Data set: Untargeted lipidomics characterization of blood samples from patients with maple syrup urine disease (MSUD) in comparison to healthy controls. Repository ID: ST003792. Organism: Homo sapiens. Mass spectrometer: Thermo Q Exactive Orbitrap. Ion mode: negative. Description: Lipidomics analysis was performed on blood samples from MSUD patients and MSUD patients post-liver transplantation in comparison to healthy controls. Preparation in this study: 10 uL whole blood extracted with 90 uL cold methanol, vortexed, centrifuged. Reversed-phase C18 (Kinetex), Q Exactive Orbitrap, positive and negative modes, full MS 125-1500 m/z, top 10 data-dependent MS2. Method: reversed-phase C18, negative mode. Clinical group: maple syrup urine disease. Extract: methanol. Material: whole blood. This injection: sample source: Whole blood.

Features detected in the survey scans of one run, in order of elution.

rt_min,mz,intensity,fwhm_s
4.52,341.1458,1.6e4,4
4.53,220.9956,2.0e4,15
4.53,299.1138,1.9e4,6
4.53,128.0340,1.9e4,20
4.53,275.1503,1.7e4,14
4.53,195.1020,1.7e4,5
4.53,288.9958,1.7e4,14
4.53,874.6654,1.4e4,4
4.53,384.1468,2.5e4,34
4.53,423.1620,2.0e4,27
4.53,709.4294,1.8e4,5
4.53,286.9691,1.8e4,5
4.53,435.3143,1.7e4,7
4.54,426.1363,2.2e4,30
4.54,422.2064,1.9e4,16
4.54,237.0817,1.7e4,2
4.54,245.0666,1.4e4,4
4.55,355.1120,3.9e4,44
4.55,431.2286,3.0e4,21
4.55,467.1958,1.7e4,9
4.55,329.1971,1.5e4,5
4.56,393.1722,1.1e5,48
4.56,371.1243,4.6e4,44
4.56,613.3959,1.6e4,3
4.57,408.1909,2.8e4,26
4.57,199.0607,2.2e4,21
4.57,127.0387,1.6e4,4
4.57,623.3451,1.5e4,5
4.57,190.8586,1.5e4,3
4.57,198.1129,1.8e4,7
4.57,535.3585,1.8e4,8
4.57,300.1527,1.8e4,7
4.57,481.3018,1.6e4,11
4.58,388.0301,2.1e4,12
4.59,261.1345,2.2e4,28
4.59,313.1297,1.9e4,8
4.59,471.3328,1.8e4,4
4.59,536.4065,1.8e4,9
4.59,158.1257,1.5e4,4
4.60,396.1464,1.5e5,44
4.60,369.1276,1.2e5,45
4.60,382.1308,4.3e4,31
4.60,394.1752,3.2e4,29
4.60,255.2470,3.0e4,12
4.60,418.9745,2.9e4,34
4.60,483.1521,2.3e4,13
4.60,397.2450,2.0e4,8
4.60,788.5462,2.0e4,6
4.60,495.4422,1.8e4,7
4.60,169.0497,1.7e4,9
4.60,214.1890,1.5e4,2
4.60,179.0555,1.4e4,5
4.60,243.8993,1.3e5,44
4.60,341.2230,2.0e4,22
4.60,389.1821,1.8e4,18
4.60,468.2891,1.4e4,4
4.61,637.3606,2.1e4,20
4.61,259.1553,1.8e4,35
4.61,193.8535,1.6e4,9
4.61,248.0801,1.5e4,7
4.62,421.2033,7.5e4,38
4.62,704.5700,2.3e4,13
4.62,151.0390,1.8e4,7
4.62,303.1088,1.7e4,7
4.62,343.1766,1.7e4,5
4.62,519.1496,1.6e4,12
4.63,746.9869,2.2e4,14
4.63,215.1649,1.9e4,21
4.63,373.1872,1.9e4,6
4.63,269.1396,1.7e4,6
4.63,143.8674,1.6e4,9
4.63,515.3901,1.5e4,4
4.63,691.5196,1.4e4,5
4.64,383.1436,1.1e5,45
4.64,424.1778,7.8e4,43
4.64,469.0295,7.6e4,37
4.64,485.0036,7.1e4,35
4.64,397.1598,6.8e4,44
4.64,567.0065,6.8e4,21
4.64,245.8947,5.0e4,43
4.64,551.0329,4.8e4,35
4.64,649.0102,4.4e4,10
4.64,582.9808,3.8e4,40
4.64,664.9840,3.3e4,32
4.64,500.9779,3.2e4,34
4.64,673.3584,2.8e4,21
4.64,633.0360,2.2e4,19
4.64,443.3017,2.0e4,22
4.64,233.1030,1.8e4,11
4.64,361.2785,1.8e4,9
4.64,555.2207,1.7e4,4
4.64,269.1033,1.7e4,4
4.64,283.1554,1.6e4,12
4.64,435.2025,1.6e4,4
4.64,651.5214,1.5e4,6
4.64,255.0875,2.5e4,24
4.64,313.1918,2.3e4,19
4.64,161.9126,2.2e4,13
4.64,423.4214,1.6e4,4
4.64,329.1245,1.3e4,4
